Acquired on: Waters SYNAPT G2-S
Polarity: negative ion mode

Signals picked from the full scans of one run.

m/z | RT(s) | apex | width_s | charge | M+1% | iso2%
152.894 | 5 | 3.1e2 | 12 | - | - | -
180.973 | 26 | 3.0e2 | 18 | - | - | -
283.265 | 29 | 3.3e2 | 21 | - | - | -
112.985 | 37 | 5.0e3 | 8 | - | - | -
307.151 | 37 | 4.7e3 | 4 | - | - | -
145.098 | 37 | 1.3e3 | 7 | - | - | -
373.039 | 39 | 2.2e3 | 3 | - | - | -
221.067 | 39 | 1.3e3 | 4 | - | - | -
286.060 | 39 | 1.3e3 | 3 | - | - | -
154.017 | 39 | 1.3e3 | 4 | - | - | -
226.040 | 39 | 7.7e2 | 4 | - | - | -
254.034 | 40 | 5.0e3 | 8 | - | - | -
503.162 | 40 | 4.6e3 | 4 | 1 | 22 | -
711.221 | 40 | 4.5e3 | 4 | - | - | -
131.035 | 40 | 4.5e3 | 4 | - | - | -
451.111 | 40 | 4.5e3 | 3 | - | - | -
628.178 | 40 | 3.9e3 | 4 | - | - | -
124.991 | 40 | 3.6e3 | 7 | - | - | -
215.033 | 40 | 3.5e3 | 5 | - | - | -
209.067 | 40 | 3.0e3 | 4 | - | - | -
549.169 | 40 | 2.8e3 | 4 | - | - | -
182.012 | 40 | 2.7e3 | 3 | - | - | -
391.102 | 40 | 2.3e3 | 4 | - | - | -
212.023 | 40 | 2.1e3 | 6 | - | - | -
250.050 | 40 | 1.9e3 | 3 | - | - | -
180.033 | 40 | 1.8e3 | 3 | - | - | -
835.286 | 40 | 1.8e3 | 5 | 1 | 42 | -
262.057 | 40 | 1.4e3 | 5 | - | - | -
267.072 | 40 | 1.3e3 | 5 | - | - | -
448.115 | 40 | 1.2e3 | 4 | - | - | -
791.235 | 40 | 1.0e3 | 3 | - | - | -
259.012 | 40 | 1.0e3 | 5 | - | - | -
143.035 | 40 | 1.0e3 | 4 | - | - | -
113.024 | 40 | 9.6e2 | 10 | - | - | -
141.019 | 40 | 7.9e2 | 5 | - | - | -
185.057 | 40 | 7.3e2 | 4 | - | - | -
116.035 | 40 | 7.1e2 | 7 | - | - | -
245.043 | 40 | 5.9e2 | 4 | - | - | -
287.051 | 40 | 5.9e2 | 4 | - | - | -
144.030 | 41 | 2.8e3 | 5 | - | - | -
304.034 | 41 | 2.4e3 | 4 | - | - | -
163.025 | 41 | 1.6e3 | 7 | - | - | -
217.030 | 41 | 1.4e3 | 5 | - | - | -
240.018 | 41 | 1.0e3 | 6 | - | - | -
203.019 | 41 | 1.0e3 | 4 | - | - | -
190.018 | 41 | 9.3e2 | 7 | - | - | -
355.088 | 41 | 8.8e2 | 6 | - | - | -
126.019 | 41 | 8.5e2 | 4 | - | - | -
132.029 | 41 | 8.0e2 | 4 | - | - | -
290.089 | 41 | 7.9e2 | 4 | - | - | -
242.078 | 41 | 7.8e2 | 5 | - | - | -
203.067 | 41 | 7.7e2 | 5 | - | - | -
876.310 | 41 | 7.6e2 | 3 | - | - | -
253.094 | 41 | 3.7e2 | 4 | - | - | -
111.019 | 42 | 3.3e3 | 4 | - | - | -
270.065 | 42 | 2.1e3 | 5 | - | - | -
648.202 | 42 | 1.7e3 | 7 | - | - | -
207.051 | 42 | 1.2e3 | 4 | - | - | -
298.024 | 42 | 9.5e2 | 4 | - | - | -
225.052 | 42 | 8.1e2 | 4 | - | - | -
554.139 | 42 | 8.0e2 | 4 | - | - | -
251.035 | 42 | 6.7e2 | 5 | - | - | -
525.111 | 42 | 5.2e2 | 5 | - | - | -
276.072 | 42 | 3.3e2 | 6 | - | - | -
291.066 | 43 | 2.1e3 | 5 | - | - | -
106.980 | 43 | 2.0e3 | 5 | - | - | -
243.018 | 43 | 1.8e3 | 5 | - | - | -
317.074 | 43 | 1.8e3 | 4 | - | - | -
146.046 | 43 | 1.5e3 | 7 | - | - | -
206.997 | 43 | 1.4e3 | 4 | - | - | -
280.013 | 43 | 9.6e2 | 5 | - | - | -
281.045 | 43 | 9.5e2 | 6 | - | - | -
194.997 | 43 | 9.2e2 | 6 | - | - | -
284.045 | 43 | 6.8e2 | 6 | - | - | -
211.002 | 43 | 6.2e2 | 11 | - | - | -
673.236 | 43 | 6.1e2 | 4 | - | - | -
100.040 | 43 | 4.7e2 | 5 | - | - | -
236.060 | 44 | 4.7e3 | 4 | - | - | -
159.029 | 44 | 4.0e3 | 5 | - | - | -
322.045 | 44 | 3.2e3 | 6 | - | - | -
158.045 | 44 | 2.6e3 | 5 | - | - | -
258.026 | 44 | 2.6e3 | 4 | - | - | -
272.993 | 44 | 2.1e3 | 5 | - | - | -
246.005 | 44 | 1.8e3 | 4 | - | - | -
162.023 | 44 | 1.2e3 | 5 | - | - | -
192.070 | 44 | 1.1e3 | 4 | - | - | -
314.021 | 44 | 9.7e2 | 6 | - | - | -
293.052 | 44 | 9.4e2 | 5 | - | - | -
236.023 | 44 | 7.8e2 | 5 | - | - | -
311.098 | 44 | 7.7e2 | 6 | - | - | -
128.035 | 44 | 7.6e2 | 10 | - | - | -
206.013 | 44 | 6.2e2 | 8 | - | - | -
247.045 | 44 | 5.9e2 | 10 | - | - | -
144.066 | 44 | 5.1e2 | 8 | - | - | -
246.064 | 44 | 3.3e2 | 9 | - | - | -
252.055 | 46 | 3.4e3 | 5 | - | - | -
243.062 | 46 | 3.3e3 | 5 | - | - | -
157.014 | 46 | 1.5e3 | 6 | - | - | -
178.018 | 46 | 1.3e3 | 10 | - | - | -
1019.301 | 46 | 1.2e3 | 5 | - | - | -
234.992 | 46 | 8.2e2 | 6 | - | - | -
250.003 | 46 | 6.0e2 | 5 | - | - | -
195.030 | 46 | 3.7e2 | 5 | - | - | -
199.023 | 46 | 3.6e2 | 9 | - | - | -
235.041 | 47 | 2.2e3 | 6 | - | - | -
427.012 | 47 | 2.1e3 | 5 | - | - | -
492.963 | 47 | 1.5e3 | 5 | - | - | -
257.983 | 47 | 1.4e3 | 5 | - | - | -
1087.294 | 47 | 1.3e3 | 3 | - | - | -
310.970 | 47 | 1.1e3 | 5 | - | - | -
857.246 | 47 | 9.1e2 | 9 | - | - | -
111.204 | 47 | 6.8e2 | 9 | - | - | -
332.952 | 47 | 4.0e2 | 5 | - | - | -
524.983 | 47 | 2.9e2 | 4 | - | - | -
635.012 | 48 | 1.7e3 | 5 | - | - | -
191.367 | 48 | 1.3e3 | 4 | - | - | -
208.028 | 48 | 1.3e3 | 10 | - | - | -
191.345 | 48 | 8.8e2 | 10 | - | - | -
650.987 | 48 | 7.7e2 | 5 | - | - | -
111.247 | 48 | 7.2e2 | 4 | - | - | -
111.215 | 48 | 7.0e2 | 6 | - | - | -
464.967 | 48 | 5.8e2 | 9 | - | - | -
331.949 | 48 | 4.8e2 | 4 | - | - | -
191.278 | 48 | 4.1e2 | 5 | - | - | -
442.986 | 49 | 2.7e3 | 6 | - | - | -
191.425 | 49 | 1.4e3 | 4 | - | - | -
695.190 | 49 | 9.9e2 | 5 | - | - | -
619.039 | 49 | 8.3e2 | 4 | - | - | -
613.022 | 49 | 6.3e2 | 5 | - | - | -
426.072 | 49 | 5.9e2 | 11 | - | - | -
473.916 | 49 | 5.7e2 | 5 | - | - | -
391.970 | 49 | 5.3e2 | 5 | - | - | -
301.975 | 49 | 5.0e2 | 5 | - | - | -
111.228 | 49 | 4.3e2 | 4 | - | - | -
457.941 | 49 | 3.5e2 | 5 | - | - | -
458.959 | 50 | 1.3e3 | 5 | - | - | -
103.039 | 50 | 1.1e3 | 9 | - | - | -
191.417 | 50 | 9.9e2 | 6 | - | - | -
601.130 | 50 | 9.0e2 | 3 | - | - | -
338.016 | 50 | 6.0e2 | 5 | - | - | -
597.044 | 50 | 5.6e2 | 4 | - | - | -
220.976 | 50 | 5.3e2 | 8 | - | - | -
495.079 | 50 | 5.1e2 | 12 | - | - | -
428.015 | 50 | 3.0e2 | 5 | - | - | -
271.058 | 51 | 2.8e3 | 6 | - | - | -
435.090 | 51 | 1.9e3 | 6 | - | - | -
505.049 | 51 | 9.7e2 | 6 | - | - | -
289.066 | 51 | 8.3e2 | 4 | - | - | -
348.088 | 51 | 8.3e2 | 5 | - | - | -
251.077 | 51 | 7.7e2 | 7 | - | - | -
186.040 | 51 | 5.2e2 | 6 | - | - | -
314.101 | 51 | 4.2e2 | 4 | - | - | -
245.078 | 52 | 5.0e3 | 3 | - | - | -
145.014 | 52 | 3.8e3 | 5 | - | - | -
187.072 | 52 | 2.8e3 | 3 | - | - | -
290.088 | 52 | 1.6e3 | 4 | - | - | -
297.119 | 52 | 1.5e3 | 3 | - | - | -
256.094 | 52 | 1.3e3 | 3 | - | - | -
206.972 | 52 | 1.2e3 | 5 | - | - | -
373.039 | 52 | 1.1e3 | 7 | - | - | -
200.056 | 52 | 8.0e2 | 7 | - | - | -
337.076 | 52 | 6.8e2 | 6 | - | - | -
155.046 | 52 | 6.1e2 | 4 | - | - | -
355.035 | 52 | 4.3e2 | 7 | - | - | -
858.244 | 52 | 4.0e2 | 4 | - | - | -
204.035 | 52 | 3.1e2 | 7 | - | - | -
327.073 | 53 | 4.2e3 | 4 | - | - | -
174.041 | 53 | 3.1e3 | 4 | - | - | -
156.030 | 53 | 1.8e3 | 4 | - | - | -
300.073 | 53 | 1.6e3 | 4 | - | - | -
206.013 | 53 | 1.3e3 | 6 | - | - | -
313.115 | 53 | 1.1e3 | 6 | - | - | -
319.114 | 53 | 1.0e3 | 7 | - | - | -
195.051 | 53 | 1.0e3 | 5 | - | - | -
112.040 | 53 | 9.5e2 | 4 | - | - | -
367.034 | 53 | 8.6e2 | 7 | - | - | -
359.158 | 53 | 7.1e2 | 6 | - | - | -
184.986 | 53 | 6.3e2 | 5 | - | - | -
266.034 | 53 | 5.1e2 | 12 | - | - | -
427.047 | 53 | 3.8e2 | 8 | - | - | -
647.136 | 53 | 3.8e2 | 6 | - | - | -
124.040 | 54 | 3.6e3 | 5 | - | - | -
181.037 | 54 | 3.0e3 | 5 | - | - | -
191.002 | 54 | 2.9e3 | 7 | - | - | -
329.089 | 54 | 2.7e3 | 4 | - | - | -
268.050 | 54 | 2.6e3 | 9 | - | - | -
389.110 | 54 | 2.5e3 | 3 | - | - | -
160.061 | 54 | 2.3e3 | 6 | - | - | -
130.051 | 54 | 2.1e3 | 5 | - | - | -
127.040 | 54 | 1.9e3 | 3 | - | - | -
173.056 | 54 | 1.5e3 | 6 | - | - | -
218.013 | 54 | 1.5e3 | 10 | - | - | -
220.987 | 54 | 1.5e3 | 5 | - | - | -
206.049 | 54 | 1.4e3 | 6 | - | - | -
190.072 | 54 | 1.2e3 | 4 | - | - | -
200.986 | 54 | 8.6e2 | 4 | - | - | -
194.013 | 54 | 8.1e2 | 6 | - | - | -
220.029 | 54 | 6.8e2 | 7 | - | - | -
317.051 | 54 | 6.7e2 | 7 | - | - | -
216.051 | 54 | 6.4e2 | 8 | - | - | -
114.056 | 54 | 5.0e2 | 4 | - | - | -
253.046 | 54 | 4.9e2 | 6 | - | - | -
312.023 | 54 | 4.4e2 | 7 | - | - | -
260.972 | 54 | 3.4e2 | 8 | - | - | -
173.045 | 54 | 3.2e2 | 5 | - | - | -
610.061 | 55 | 1.5e3 | 4 | - | - | -
167.045 | 55 | 1.1e3 | 5 | - | - | -
279.018 | 55 | 1.0e3 | 9 | - | - | -
229.035 | 55 | 1.0e3 | 6 | - | - | -
168.981 | 55 | 9.7e2 | 8 | - | - | -
554.138 | 55 | 6.1e2 | 9 | - | - | -
224.060 | 55 | 3.6e2 | 6 | - | - | -
252.019 | 57 | 2.1e3 | 7 | - | - | -
184.958 | 57 | 2.0e3 | 6 | - | - | -
244.976 | 57 | 2.0e3 | 7 | - | - | -
227.023 | 57 | 1.5e3 | 4 | - | - | -
165.019 | 57 | 1.4e3 | 8 | - | - | -
305.081 | 57 | 4.9e2 | 6 | - | - | -
387.019 | 58 | 3.4e3 | 6 | - | - | -
325.018 | 58 | 2.4e3 | 6 | - | - | -
384.982 | 58 | 1.9e3 | 3 | - | - | -
497.105 | 58 | 5.9e2 | 8 | - | - | -
218.049 | 58 | 5.0e2 | 14 | - | - | -
266.070 | 58 | 4.6e2 | 7 | - | - | -
194.991 | 58 | 3.4e2 | 9 | - | - | -
477.126 | 59 | 4.1e3 | 6 | - | - | -
287.041 | 59 | 3.4e3 | 8 | - | - | -
216.099 | 59 | 3.0e3 | 3 | - | - | -
350.110 | 59 | 1.6e3 | 4 | - | - | -
338.050 | 59 | 1.3e3 | 4 | - | - | -
222.044 | 59 | 1.2e3 | 4 | - | - | -
116.035 | 59 | 8.1e2 | 8 | - | - | -
205.983 | 59 | 7.9e2 | 9 | - | - | -
295.061 | 59 | 7.6e2 | 9 | - | - | -
133.050 | 59 | 6.1e2 | 12 | - | - | -
390.991 | 59 | 4.3e2 | 5 | - | - | -
419.120 | 60 | 3.0e3 | 7 | - | - | -
331.068 | 60 | 2.8e3 | 3 | - | - | -
206.996 | 60 | 2.1e3 | 6 | - | - | -
219.992 | 60 | 1.7e3 | 6 | - | - | -
322.894 | 60 | 1.2e3 | 8 | - | - | -
417.037 | 60 | 1.0e3 | 7 | 1 | 23 | -
336.039 | 60 | 8.9e2 | 4 | - | - | -
628.073 | 60 | 7.2e2 | 9 | - | - | -
292.051 | 60 | 6.6e2 | 5 | - | - | -
314.019 | 60 | 5.3e2 | 16 | - | - | -
267.028 | 60 | 4.1e2 | 6 | - | - | -
335.059 | 60 | 3.4e2 | 7 | - | - | -
281.028 | 61 | 4.2e3 | 7 | 1 | 14 | -
540.039 | 61 | 4.1e3 | 3 | - | - | -
317.081 | 61 | 3.3e3 | 3 | - | - | -
366.022 | 61 | 2.0e3 | 3 | - | - | -
170.046 | 61 | 1.8e3 | 15 | - | - | -
141.018 | 61 | 1.6e3 | 4 | - | - | -
144.066 | 61 | 1.3e3 | 9 | - | - | -
195.032 | 61 | 1.3e3 | 4 | - | - | -
258.061 | 61 | 9.7e2 | 6 | - | - | -
400.010 | 61 | 9.6e2 | 5 | - | - | -
133.015 | 61 | 9.6e2 | 3 | - | - | -
135.030 | 61 | 9.3e2 | 7 | - | - | -
558.050 | 61 | 9.1e2 | 5 | - | - | -
207.014 | 61 | 7.0e2 | 6 | - | - | -
284.938 | 61 | 6.0e2 | 12 | - | - | -
102.056 | 61 | 5.5e2 | 8 | - | - | -
203.974 | 61 | 5.2e2 | 12 | - | - | -
223.028 | 61 | 4.5e2 | 4 | - | - | -
234.008 | 61 | 3.8e2 | 19 | - | - | -
209.030 | 61 | 2.8e2 | 10 | - | - | -
455.087 | 62 | 5.1e3 | 6 | - | - | -
418.111 | 62 | 4.6e3 | 4 | - | - | -
470.095 | 62 | 4.2e3 | 6 | 1 | 22 | -
233.013 | 62 | 4.0e3 | 3 | - | - | -
622.176 | 62 | 3.4e3 | 4 | - | - | -
151.040 | 62 | 2.9e3 | 4 | - | - | -
306.920 | 62 | 1.8e3 | 9 | - | - | -
243.063 | 62 | 1.4e3 | 3 | - | - | -
615.228 | 62 | 1.3e3 | 3 | - | - | -
297.002 | 62 | 9.6e2 | 4 | - | - | -
145.014 | 62 | 9.4e2 | 12 | - | - | -
400.101 | 62 | 6.3e2 | 4 | - | - | -
704.149 | 62 | 4.9e2 | 4 | - | - | -
246.061 | 62 | 4.6e2 | 4 | - | - | -
141.965 | 62 | 3.6e2 | 8 | - | - | -
240.018 | 62 | 3.2e2 | 8 | - | - | -
324.890 | 62 | 2.8e2 | 6 | - | - | -
477.089 | 63 | 4.7e3 | 5 | - | - | -
315.073 | 63 | 2.2e3 | 3 | - | - | -
324.076 | 63 | 1.7e3 | 4 | - | - | -
472.150 | 63 | 1.3e3 | 4 | - | - | -
283.141 | 63 | 1.1e3 | 3 | - | - | -
383.120 | 63 | 1.0e3 | 4 | - | - | -
321.083 | 63 | 8.5e2 | 12 | - | - | -
214.018 | 63 | 5.5e2 | 8 | - | - | -
299.136 | 63 | 5.4e2 | 4 | - | - | -
163.040 | 63 | 5.3e2 | 7 | - | - | -
361.047 | 63 | 4.1e2 | 12 | - | - | -
180.066 | 64 | 3.8e3 | 5 | - | - | -
382.137 | 64 | 1.9e3 | 3 | - | - | -
364.127 | 64 | 1.6e3 | 6 | - | - | -
186.041 | 64 | 8.6e2 | 10 | - | - | -
435.081 | 64 | 6.7e2 | 4 | - | - | -
345.975 | 64 | 6.2e2 | 8 | - | - | -
294.064 | 64 | 6.1e2 | 10 | - | - | -
300.039 | 64 | 3.9e2 | 5 | - | - | -
546.100 | 64 | 3.8e2 | 6 | - | - | -
524.113 | 65 | 4.7e3 | 4 | - | - | -
201.088 | 65 | 3.9e3 | 5 | - | - | -
113.024 | 65 | 3.8e3 | 8 | - | - | -
187.025 | 65 | 3.8e3 | 6 | - | - | -
279.072 | 65 | 2.7e3 | 5 | - | - | -
303.083 | 65 | 1.5e3 | 5 | - | - | -
231.099 | 65 | 1.4e3 | 5 | - | - | -
307.024 | 65 | 1.3e3 | 5 | - | - | -
404.029 | 65 | 1.2e3 | 5 | - | - | -
551.164 | 65 | 9.1e2 | 6 | - | - | -
323.021 | 65 | 7.4e2 | 8 | - | - | -
312.071 | 65 | 3.8e2 | 6 | - | - | -
234.992 | 66 | 1.7e3 | 7 | - | - | -
296.118 | 66 | 1.4e3 | 10 | - | - | -
217.035 | 66 | 1.2e3 | 7 | - | - | -
131.035 | 66 | 1.1e3 | 5 | - | - | -
230.067 | 66 | 1.1e3 | 4 | - | - | -
253.040 | 66 | 1.0e3 | 5 | - | - | -
155.035 | 66 | 8.1e2 | 5 | - | - | -
236.059 | 66 | 7.5e2 | 8 | - | - | -
232.029 | 66 | 6.6e2 | 6 | - | - | -
327.131 | 66 | 4.6e2 | 10 | - | - | -
371.022 | 66 | 3.6e2 | 8 | - | - | -
257.078 | 68 | 4.2e3 | 5 | - | - | -
295.104 | 68 | 2.3e3 | 6 | - | - | -
173.986 | 68 | 2.2e3 | 6 | - | - | -
310.096 | 68 | 1.2e3 | 6 | - | - | -
239.068 | 68 | 1.1e3 | 8 | - | - | -
292.104 | 68 | 9.6e2 | 6 | - | - | -
396.055 | 68 | 8.0e2 | 10 | - | - | -
193.035 | 68 | 7.5e2 | 11 | - | - | -
314.100 | 68 | 7.4e2 | 5 | - | - | -
103.040 | 68 | 7.4e2 | 7 | - | - | -
181.013 | 68 | 6.9e2 | 11 | - | - | -
310.059 | 68 | 6.6e2 | 7 | - | - | -
128.072 | 68 | 6.2e2 | 5 | - | - | -
163.025 | 68 | 4.8e2 | 4 | - | - | -
280.049 | 68 | 4.4e2 | 8 | - | - | -
142.051 | 69 | 2.5e3 | 6 | - | - | -
217.976 | 69 | 2.3e3 | 5 | - | - | -
319.097 | 69 | 1.9e3 | 3 | - | - | -
257.028 | 69 | 1.9e3 | 6 | - | - | -
272.041 | 69 | 1.8e3 | 5 | - | - | -
188.986 | 69 | 1.4e3 | 6 | - | - | -
100.040 | 69 | 1.2e3 | 9 | - | - | -
327.084 | 69 | 1.1e3 | 3 | - | - | -
286.104 | 69 | 1.1e3 | 8 | - | - | -
305.054 | 69 | 1.0e3 | 9 | - | - | -
497.115 | 69 | 8.3e2 | 6 | - | - | -
368.060 | 69 | 8.2e2 | 6 | - | - | -
225.051 | 69 | 7.7e2 | 8 | - | - | -
191.056 | 69 | 6.4e2 | 12 | - | - | -
271.012 | 69 | 6.3e2 | 5 | - | - | -
282.064 | 69 | 6.2e2 | 8 | - | - | -
275.075 | 69 | 5.9e2 | 17 | - | - | -
183.066 | 69 | 5.6e2 | 4 | - | - | -
342.095 | 69 | 3.6e2 | 10 | - | - | -
203.019 | 69 | 3.6e2 | 7 | - | - | -
182.012 | 69 | 3.2e2 | 7 | - | - | -
250.058 | 70 | 4.8e3 | 3 | - | - | -
634.071 | 70 | 3.9e3 | 3 | - | - | -
357.087 | 70 | 2.3e3 | 4 | 1 | 13 | -
325.012 | 70 | 2.1e3 | 4 | - | - | -
286.003 | 70 | 1.2e3 | 4 | - | - | -
165.056 | 70 | 1.1e3 | 7 | - | - | -
300.073 | 70 | 1.1e3 | 7 | - | - | -
470.095 | 70 | 8.4e2 | 14 | - | - | -
204.087 | 70 | 7.9e2 | 3 | - | - | -
232.084 | 70 | 7.7e2 | 8 | - | - | -
503.051 | 70 | 5.9e2 | 6 | - | - | -
292.085 | 70 | 5.3e2 | 5 | - | - | -
121.029 | 70 | 5.2e2 | 5 | - | - | -
304.104 | 70 | 4.1e2 | 11 | - | - | -
206.996 | 71 | 4.9e3 | 4 | - | - | -
302.088 | 71 | 3.8e3 | 4 | - | - | -
130.050 | 71 | 1.5e3 | 5 | - | - | -
211.001 | 71 | 1.3e3 | 3 | - | - | -
602.245 | 71 | 7.0e2 | 4 | - | - | -
549.111 | 71 | 4.3e2 | 5 | - | - | -
507.137 | 72 | 4.1e3 | 3 | - | - | -
200.056 | 72 | 1.9e3 | 4 | - | - | -
101.024 | 72 | 1.4e3 | 4 | - | - | -
329.052 | 72 | 1.4e3 | 5 | - | - | -
335.043 | 72 | 6.4e2 | 9 | - | - | -
156.066 | 72 | 5.2e2 | 5 | - | - | -
451.145 | 72 | 4.8e2 | 6 | - | - | -
407.029 | 72 | 4.5e2 | 5 | - | - | -
290.089 | 72 | 3.2e2 | 12 | - | - | -
218.067 | 73 | 1.8e3 | 4 | - | - | -
170.046 | 73 | 1.5e3 | 4 | - | - | -
254.990 | 73 | 9.4e2 | 15 | - | - | -
272.078 | 73 | 8.8e2 | 4 | - | - | -
227.104 | 73 | 8.0e2 | 6 | - | - | -
126.056 | 73 | 5.8e2 | 4 | - | - | -
629.057 | 73 | 4.8e2 | 5 | - | - | -
